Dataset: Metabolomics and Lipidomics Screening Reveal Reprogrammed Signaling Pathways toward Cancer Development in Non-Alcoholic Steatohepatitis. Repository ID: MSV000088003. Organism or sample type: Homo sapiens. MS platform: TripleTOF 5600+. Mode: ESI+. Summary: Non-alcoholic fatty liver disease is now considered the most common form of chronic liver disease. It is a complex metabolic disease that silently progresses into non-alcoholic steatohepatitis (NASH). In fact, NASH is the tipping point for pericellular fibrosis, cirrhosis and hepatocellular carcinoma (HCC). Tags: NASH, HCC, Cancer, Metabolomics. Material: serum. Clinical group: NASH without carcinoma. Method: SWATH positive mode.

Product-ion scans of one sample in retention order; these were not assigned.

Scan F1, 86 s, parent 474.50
80.947	20
164.029	17
191.041	27
196.866	11
198.862	14
203.053	100
206.894	25
208.892	15
216.923	73
218.921	27
219.083	16
220.068	18
221.018	14
222.869	12
225.035	21
226.953	28
230.938	12
232.898	18
254.824	11
256.821	14
274.883	13
280.093	50
288.898	14
290.895	12
298.926	13
314.783	16
318.972	22
320.967	12

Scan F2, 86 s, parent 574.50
134.020	17
150.014	20
164.030	22
191.041	46
196.865	31
198.863	26
203.053	19
206.895	31
208.892	20
216.923	64
218.920	22
219.083	37
220.069	27
221.020	21
226.953	29
232.898	27
254.825	32
256.822	43
258.819	19
264.854	18
266.851	18
271.966	19
280.093	100
372.736	15
382.762	17
390.799	16
392.798	19
402.824	15

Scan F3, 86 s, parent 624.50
164.031	15
191.042	40
196.867	20
198.863	18
203.054	82
206.895	25
208.893	18
216.924	79
218.921	26
219.084	32
220.070	25
221.021	15
226.953	36
232.105	23
232.898	30
254.826	44
256.823	57
258.821	24
264.854	24
266.852	22
280.094	100
382.770	16
383.117	21
392.796	16
430.697	17
440.723	15
484.823	15
615.141	21

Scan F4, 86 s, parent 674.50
164.030	9
191.042	17
203.052	100
204.058	9
206.895	12
208.889	9
216.922	38
218.920	11
219.082	20
220.067	13
226.951	23
232.102	11
232.897	17
254.823	15
256.821	20
258.819	14
264.851	9
266.848	9
280.093	57
314.778	12
342.870	9
382.764	10
383.116	16
392.796	13
400.830	11
402.822	13
410.853	13
490.654	9

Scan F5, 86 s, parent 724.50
191.042	11
203.054	100
204.057	10
216.924	23
219.029	15
219.085	11
220.068	9
226.952	12
232.106	6
232.898	8
256.824	8
280.094	35
342.870	7
372.740	7
382.768	6
383.118	33
384.119	7
390.799	7
392.802	6
400.826	8
402.827	8
410.858	7
418.802	6
528.775	9
542.770	8
544.754	6
552.796	8
596.760	7

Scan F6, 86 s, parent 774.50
191.040	5
203.054	100
204.058	11
216.923	13
219.028	15
219.084	6
220.069	5
226.953	9
232.898	6
280.095	23
383.117	38
384.121	7
392.796	7
400.829	6
402.826	5
430.696	6
432.693	6
576.702	5
586.729	6
596.756	6
598.751	5
600.736	5
602.718	6
610.774	6
646.689	5
760.609	6
770.639	6
772.639	7

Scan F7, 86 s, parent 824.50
191.041	9
203.054	100
204.057	12
216.924	15
219.027	18
219.082	9
220.067	6
226.952	12
232.104	6
232.895	7
280.092	26
383.118	56
384.120	15
392.798	6
624.634	6
634.662	6
636.661	6
646.693	8
654.710	6
656.717	6
664.533	7
666.733	5
780.459	6
806.479	6
812.541	6
814.537	6
820.560	7
822.559	6

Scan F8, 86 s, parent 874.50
191.039	8
203.052	100
204.056	10
216.922	12
219.026	17
219.082	10
226.950	9
232.894	7
280.092	23
383.117	61
384.117	11
646.701	8
692.611	7
706.649	7
714.684	8
740.694	7
746.745	8
752.713	7
796.436	7
802.497	7
810.540	7
830.613	7
832.579	7
834.610	9
850.621	8
852.642	11
854.624	10
855.569	7

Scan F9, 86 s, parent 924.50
104.106	6
203.054	100
204.057	10
216.923	7
219.027	19
219.084	7
226.952	7
280.092	17
383.118	73
384.119	11
548.616	6
730.675	9
766.718	6
768.674	7
784.440	6
786.631	7
788.619	7
792.477	6
806.694	7
902.570	8
904.618	8
908.631	9
910.612	9
912.568	6
914.564	6
916.608	12
919.636	7
920.615	9

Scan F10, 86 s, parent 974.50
104.107	15
191.041	12
203.054	100
216.924	16
219.029	26
219.084	14
220.066	12
226.953	18
232.897	12
280.094	36
383.120	78
384.122	19
832.577	12
836.570	14
838.577	14
854.626	12
856.634	13
951.637	21
952.616	12
956.540	16
958.522	12
962.552	15
963.611	14
965.594	22
966.585	20
967.616	15
969.631	17
970.566	12

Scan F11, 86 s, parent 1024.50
104.105	12
203.052	100
204.056	9
219.026	28
219.081	8
226.951	8
280.091	22
383.116	94
384.120	14
780.449	8
782.455	9
784.449	8
804.499	8
810.525	8
846.675	8
897.679	8
900.564	8
924.626	9
936.583	8
1000.640	11
1003.622	10
1005.586	9
1010.600	11
1011.549	9
1014.506	9
1016.540	8
1017.571	9
1024.509	9

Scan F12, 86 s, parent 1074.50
104.108	14
203.055	100
219.028	27
219.084	10
280.094	29
383.119	96
384.124	14
782.455	12
828.615	10
926.623	10
980.622	10
1038.608	10
1046.510	10
1052.541	15
1055.637	13
1056.463	10
1057.534	14
1060.469	12
1060.620	11
1061.569	12
1062.669	10
1064.635	12
1065.673	11
1067.581	15
1068.444	16
1068.596	13
1070.472	13
1071.556	11
